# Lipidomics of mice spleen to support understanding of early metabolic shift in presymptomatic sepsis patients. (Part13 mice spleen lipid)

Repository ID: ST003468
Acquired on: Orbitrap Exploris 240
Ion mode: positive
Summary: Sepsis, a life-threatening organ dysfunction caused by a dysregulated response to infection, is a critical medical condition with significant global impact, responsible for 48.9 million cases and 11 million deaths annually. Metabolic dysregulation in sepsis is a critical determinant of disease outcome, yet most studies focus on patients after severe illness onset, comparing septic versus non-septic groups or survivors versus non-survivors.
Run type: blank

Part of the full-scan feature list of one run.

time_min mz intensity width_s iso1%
13.73 834.616 7.4e4 7 -
13.73 687.507 7.3e4 9 -
13.73 333.300 7.2e4 26 -
13.73 818.595 6.4e4 12 -
13.73 832.607 6.4e4 5 -
13.74 640.588 1.3e5 31 52
13.74 728.495 9.7e4 52 -
13.74 703.546 8.3e4 21 -
13.74 728.602 7.0e4 27 -
13.74 732.447 5.0e4 12 -
13.74 391.342 4.7e4 12 -
13.75 425.363 1.2e5 28 -
13.75 742.619 1.0e5 9 39
13.75 698.593 8.8e4 18 -
13.75 868.644 8.5e4 11 -
13.75 1035.680 6.1e4 10 -
13.75 487.393 5.2e4 12 -
13.75 926.788 5.1e4 9 -
13.75 922.292 4.8e4 3 -
13.76 509.540 7.4e4 3 -
13.76 876.641 6.4e4 7 -
13.76 736.474 6.3e4 11 -
13.76 609.882 5.7e4 4 -
13.76 770.564 5.2e4 5 -
13.77 636.479 7.9e4 15 -
13.77 731.536 7.1e4 15 -
13.77 817.943 6.6e4 8 -
13.77 801.587 6.3e4 7 -
13.77 636.555 6.3e4 32 -
13.77 674.503 5.2e4 5 -
13.77 497.424 4.9e4 6 -
13.78 477.302 8.0e4 31 -
13.78 791.587 7.2e4 22 -
13.78 780.571 6.6e4 19 -
13.78 981.598 6.1e4 15 -
13.78 894.999 5.9e4 16 -
13.78 251.185 4.7e4 7 -
13.79 730.352 1.9e5 3 34
13.79 1007.726 8.0e4 18 -
13.79 856.305 6.6e4 19 -
13.79 952.702 5.3e4 11 -
13.79 675.418 5.2e4 9 -
13.81 711.520 6.6e4 9 -
13.81 788.581 6.2e4 7 -
13.81 806.597 6.1e4 9 -
13.81 499.816 6.1e4 14 -
13.81 914.347 6.0e4 13 -
13.81 772.567 5.6e4 9 -
13.81 291.253 5.5e4 77 -
13.81 784.666 5.4e4 7 -
13.81 450.415 5.4e4 24 -
13.82 794.584 6.3e4 9 -
13.82 1013.751 5.8e4 12 -
13.82 734.528 5.5e4 16 -
13.82 993.747 5.0e4 7 -
13.83 762.560 6.1e4 7 -
13.83 746.559 6.0e4 6 -
13.83 694.494 5.0e4 4 -
13.84 568.348 5.7e4 13 -
13.85 628.551 1.6e5 19 -
13.85 1010.288 8.5e4 5 83
13.85 717.440 7.6e4 70 -
13.85 593.442 6.9e4 6 -
13.85 1071.792 6.7e4 7 105
13.85 927.728 6.1e4 8 -
13.85 510.400 5.6e4 17 -
13.86 922.771 1.6e5 7 61
13.86 834.615 6.4e4 5 -
13.86 666.001 6.3e4 8 -
13.86 1021.848 5.4e4 5 -
13.87 950.802 2.1e5 5 62
13.87 701.526 1.2e5 34 -
13.87 978.834 1.1e5 8 64
13.87 628.383 9.7e4 99 47
13.87 1006.866 8.1e4 6 68
13.87 955.759 7.4e4 5 -
13.87 334.915 6.3e4 123 -
13.87 623.804 5.8e4 5 120
13.87 497.424 5.7e4 7 -
13.87 527.403 4.6e4 4 -
13.88 701.860 6.3e4 9 -
13.88 670.597 6.0e4 15 -
13.88 636.981 6.0e4 12 -
13.88 607.462 5.7e4 16 -
13.88 928.730 5.1e4 6 -
13.88 491.309 4.7e4 6 -
13.89 756.634 1.6e5 11 65
13.89 777.575 8.7e4 4 -
13.89 629.554 8.6e4 10 -
13.89 1281.312 7.3e4 3 -
13.89 600.520 6.5e4 33 -
13.89 810.704 6.4e4 15 -
13.89 736.612 5.8e4 14 -
13.90 633.507 9.0e4 17 -
13.90 280.890 6.2e4 85 -
13.90 653.408 5.2e4 3 -
13.92 649.480 7.0e4 14 -
13.92 666.464 6.8e4 37 -
13.92 798.593 6.7e4 5 -
13.92 615.455 6.7e4 42 -
13.92 626.660 5.1e4 23 -
13.92 656.493 4.8e4 8 -
13.93 541.450 5.5e4 16 -
13.94 1276.408 1.8e5 3 -
13.94 1264.376 1.2e5 3 -
13.94 762.559 1.0e5 3 -
13.94 847.619 9.0e4 12 61
13.94 1262.373 7.8e4 3 -
13.94 812.698 6.2e4 13 -
13.94 585.445 5.5e4 9 -
13.94 584.438 5.5e4 24 -
13.94 595.372 5.3e4 15 -
13.94 346.880 5.2e4 75 -
13.95 736.457 9.2e4 35 -
13.95 776.473 7.7e4 61 -
13.95 760.553 6.7e4 13 -
13.95 578.437 6.1e4 3 -
13.95 801.587 5.9e4 7 -
13.95 536.165 5.3e4 16 -
13.96 736.629 8.3e4 35 -
13.96 832.606 6.6e4 4 -
13.96 557.445 6.1e4 11 -
13.96 485.388 6.0e4 70 -
13.96 402.358 5.9e4 21 -
13.96 735.539 5.0e4 5 -
13.96 821.107 5.0e4 7 -
13.96 498.399 5.0e4 9 -
13.96 726.532 4.9e4 4 -
13.97 719.540 5.2e4 5 -
13.98 721.207 7.4e4 53 -
13.98 529.414 6.0e4 32 -
13.99 1057.277 1.9e5 4 78
13.99 1056.277 1.3e5 4 -
13.99 611.185 9.7e4 43 -
13.99 662.498 6.6e4 41 -
13.99 833.610 5.5e4 4 -
13.99 637.468 5.4e4 5 -
13.99 820.601 5.4e4 5 -
13.99 1113.337 4.9e4 6 -
13.99 436.400 4.9e4 20 -
14.00 571.461 7.4e4 83 -
14.00 686.554 5.0e4 11 -
14.01 817.609 1.2e5 5 -
14.01 725.533 7.1e4 20 -
14.01 835.621 6.5e4 6 -
14.01 596.605 5.9e4 9 -
14.03 226.159 7.6e4 81 -
14.03 727.628 6.6e4 5 -
14.03 736.612 6.0e4 14 -
14.03 579.361 5.6e4 18 -
14.04 684.203 2.3e5 59 -
14.04 668.619 1.8e5 47 -
14.04 686.203 1.2e5 55 -
14.04 798.594 7.6e4 7 -
14.04 601.374 5.2e4 5 -
14.04 595.873 4.8e4 5 -
14.04 898.665 4.7e4 9 -
14.05 1010.289 1.5e5 3 72
14.05 615.580 1.4e5 7 -
14.05 593.442 6.8e4 9 -
14.05 762.562 6.3e4 7 -
14.05 604.791 5.9e4 10 -
14.05 340.864 4.9e4 9 -
14.06 652.672 1.1e5 7 -
14.06 848.628 7.5e4 22 -
14.06 719.534 6.6e4 9 -
14.06 775.566 5.9e4 14 -
14.06 329.005 5.7e4 22 -
14.06 300.202 5.2e4 15 -
14.06 631.894 4.7e4 9 -
14.07 759.900 7.8e4 34 -
14.07 731.036 7.2e4 9 -
14.07 464.431 5.6e4 19 -
14.08 304.896 1.1e5 79 -
14.08 626.235 9.6e4 58 -
14.08 559.517 9.4e4 46 -
14.08 690.500 8.6e4 19 -
14.08 659.481 7.7e4 60 -
14.08 688.521 7.6e4 71 -
14.08 795.585 7.0e4 9 -
14.08 836.622 6.8e4 5 -
14.08 753.562 6.3e4 18 -
14.08 573.440 5.3e4 7 -
14.08 658.478 4.8e4 7 -
14.08 734.051 4.7e4 6 -
14.09 537.535 2.3e5 55 -
14.09 702.413 2.2e5 48 -
14.09 682.486 1.9e5 52 -
14.09 834.615 8.3e4 17 -
14.09 869.146 7.5e4 48 -
14.09 703.545 6.8e4 32 -
14.09 251.185 5.9e4 56 -
14.09 672.490 5.8e4 19 -
14.09 616.584 5.7e4 7 -
14.09 799.587 5.1e4 7 -
14.09 864.634 4.8e4 4 -
14.09 379.306 4.7e4 9 -
14.10 811.603 1.2e5 11 -
14.11 1398.989 1.2e5 45 106
14.11 724.042 1.2e5 13 -
14.11 806.593 1.1e5 5 -
14.11 832.608 8.9e4 10 -
14.11 746.561 7.5e4 7 -
14.11 1024.621 7.3e4 86 -
14.11 687.508 7.0e4 24 -
14.11 797.582 6.6e4 11 -
14.11 861.631 6.3e4 5 -
14.11 735.538 5.1e4 3 -
14.13 610.184 1.8e5 47 -
14.13 820.602 1.0e5 3 -
14.13 818.594 9.6e4 5 -
14.13 897.666 8.9e4 30 -
14.13 984.725 8.7e4 19 -
14.13 796.703 8.0e4 30 -
14.13 623.804 7.0e4 14 -
14.13 784.575 6.6e4 7 -
14.13 981.598 6.4e4 29 -
14.13 499.816 5.9e4 23 -
14.13 821.501 5.8e4 9 -
14.13 578.438 5.1e4 7 -
14.14 740.640 1.2e5 24 56
14.14 798.592 8.6e4 7 -
14.14 745.595 8.0e4 7 60
14.14 783.573 6.8e4 6 -
14.14 540.411 6.6e4 78 -
14.14 711.521 6.6e4 13 -
14.14 240.096 5.5e4 24 -
14.15 721.506 2.1e5 23 -
14.15 513.322 7.3e4 62 -
14.15 768.671 6.5e4 24 -
14.15 626.660 5.0e4 14 -
14.15 433.283 4.9e4 5 -
14.16 782.580 1.0e5 13 -
14.16 803.589 1.0e5 8 -
14.16 985.726 7.3e4 25 -
14.16 273.167 6.2e4 56 -
14.17 888.303 1.8e5 3 84
14.17 847.619 7.7e4 17 -
14.17 856.305 7.0e4 50 -
14.17 701.860 5.3e4 29 -
14.17 824.601 5.1e4 5 -
14.17 624.138 4.9e4 9 -
14.17 628.464 4.8e4 13 -
14.18 703.413 8.2e4 38 -
14.18 969.736 6.1e4 9 -
14.18 588.553 6.0e4 57 -
14.18 735.873 4.8e4 5 -
14.19 329.005 5.9e4 44 -
14.19 256.300 4.9e4 51 -
14.20 508.545 1.0e5 4 -
14.20 697.654 9.3e4 49 -
14.20 609.882 7.4e4 10 -
14.20 837.291 7.1e4 19 -
14.20 1043.272 5.6e4 16 -
14.20 835.615 4.8e4 7 -
14.20 637.469 4.7e4 18 -
14.21 1350.427 1.3e5 3 134
14.21 875.651 8.1e4 45 -
14.21 1336.391 7.9e4 3 97
14.21 791.588 6.9e4 29 -
14.21 447.283 5.1e4 9 -
14.21 1324.388 5.0e4 3 -
14.21 717.522 5.0e4 8 -
14.22 815.596 6.0e4 9 -
14.22 910.664 5.8e4 10 -
14.22 933.693 5.6e4 18 -
14.22 672.491 5.3e4 4 -
14.22 549.918 5.3e4 9 -
14.25 830.611 6.0e4 12 -
14.25 1188.368 5.6e4 10 -
14.25 953.582 5.2e4 39 -
14.26 1131.295 1.1e5 5 -
14.26 614.572 8.6e4 8 -
14.26 726.624 8.2e4 62 -
14.26 801.587 5.1e4 7 -
14.26 770.650 4.8e4 22 -
14.27 579.535 7.2e4 6 -
14.27 818.594 5.1e4 16 -
14.27 972.726 4.8e4 11 -
14.28 635.501 1.1e5 6 -
14.29 1006.865 7.2e4 14 81
14.30 955.759 7.2e4 13 68
14.30 779.587 5.9e4 29 -
14.31 1115.355 2.0e5 3 93
14.31 1114.356 1.8e5 3 -
14.31 782.687 5.8e4 33 -
14.32 372.244 4.6e4 42 -
14.34 1132.296 1.2e5 5 60
14.34 1130.292 1.0e5 3 -
14.34 1186.360 4.8e4 3 108
14.35 817.277 5.7e4 28 -
14.36 758.383 2.1e5 4 35
14.36 559.554 9.4e4 3 -
14.36 914.347 5.1e4 15 -
14.36 1013.750 4.9e4 40 -
14.36 653.408 4.8e4 31 -
14.37 784.665 1.4e5 10 48
14.37 753.428 6.7e4 3 -
14.37 585.443 4.6e4 9 -
14.38 823.602 5.9e4 6 -
14.38 631.895 5.1e4 20 -
14.38 1043.771 4.8e4 13 -
14.38 335.125 4.7e4 17 -
14.38 551.345 4.6e4 24 -
14.39 698.630 6.6e4 19 -
14.39 666.001 6.3e4 55 -
14.39 643.151 6.1e4 38 -
14.39 1084.307 6.0e4 3 -
14.39 840.729 5.3e4 12 66
14.40 661.538 1.4e5 16 43
14.40 677.512 8.1e4 18 -
14.40 1086.306 5.0e4 3 -
14.41 812.698 5.5e4 21 -
14.42 794.249 5.1e4 9 -
14.43 636.676 6.6e4 11 -
14.43 797.928 6.4e4 7 -
14.43 684.651 5.5e4 4 -
14.43 425.914 5.1e4 27 -
14.45 780.573 6.4e4 9 -
14.45 663.167 5.0e4 9 -
14.46 1425.448 1.3e5 3 88
14.46 1424.446 7.6e4 3 -
14.47 777.574 5.9e4 4 -
14.49 491.309 6.1e4 56 -
14.50 836.622 5.4e4 18 -
14.53 1206.313 9.2e4 5 58
14.55 760.551 7.8e4 23 -
14.55 1204.311 7.2e4 9 91
14.55 565.855 5.9e4 48 -
14.55 767.563 5.4e4 7 -
14.56 1043.273 6.1e4 9 -
14.57 962.322 2.0e5 3 97
14.57 947.286 1.2e5 3 84
14.57 570.435 8.2e4 48 -
14.57 927.188 7.3e4 67 -
14.57 673.414 5.0e4 33 -
14.58 759.901 6.6e4 42 -
14.59 690.500 6.3e4 44 -
14.59 834.616 5.8e4 14 -
14.59 624.631 4.9e4 17 -
14.60 1189.374 1.6e5 3 84
14.60 1188.373 1.2e5 4 -
14.62 773.625 6.1e4 13 -
14.62 824.734 5.5e4 17 -
14.62 663.166 5.1e4 8 -
14.63 768.671 8.8e4 17 55
14.63 1207.313 6.4e4 3 -
14.63 914.678 4.9e4 7 -
14.65 668.656 6.1e4 8 -
14.65 927.685 5.0e4 10 -
14.66 817.943 6.8e4 9 -
14.66 719.535 5.2e4 11 -
14.66 675.507 4.8e4 11 -
14.67 895.334 4.7e4 14 -
14.68 772.568 6.1e4 13 -
14.68 879.643 5.0e4 5 -
14.69 638.692 1.1e5 5 43
14.70 565.603 8.4e4 5 -
14.70 777.236 5.2e4 8 -
14.70 499.816 5.0e4 26 -
14.71 767.563 5.2e4 7 -
14.75 869.647 5.4e4 11 -
14.76 639.398 4.9e4 8 -
14.77 1072.294 5.8e4 21 -
14.78 846.293 1.5e5 4 77
14.78 663.531 1.3e5 5 -
14.78 794.582 4.9e4 7 -
14.79 642.603 1.1e5 5 38
14.79 607.566 6.1e4 7 -
14.79 868.760 5.8e4 6 -
14.79 1278.334 5.3e4 7 115
14.80 812.697 9.1e4 10 65
14.80 777.576 6.4e4 17 -
14.80 840.729 5.1e4 14 -
14.82 731.536 7.3e4 42 -
14.82 911.664 5.9e4 29 -
14.82 782.581 5.6e4 36 -
14.82 734.050 5.2e4 5 -
14.83 964.854 1.1e5 5 57
14.83 210.110 6.9e4 81 -
14.83 803.589 5.6e4 5 -
14.83 875.987 5.1e4 13 -
14.83 1042.769 4.8e4 41 -
14.84 908.791 1.6e5 12 71
14.84 913.747 1.1e5 15 55
14.84 1264.392 1.0e5 3 -
14.84 1262.394 9.5e4 3 -
14.84 914.347 4.7e4 5 -
14.86 587.585 1.7e5 4 45
14.86 786.415 1.3e5 4 51
14.86 1266.391 6.6e4 3 -
14.86 243.942 6.4e4 46 -
14.86 760.551 5.9e4 6 -
14.86 624.678 5.8e4 3 -
14.87 587.366 9.8e4 34 -
14.87 771.568 5.0e4 5 -
14.88 815.596 7.3e4 5 -
14.88 936.823 6.8e4 5 -
14.88 1014.253 5.9e4 42 -
14.88 450.415 5.4e4 46 -
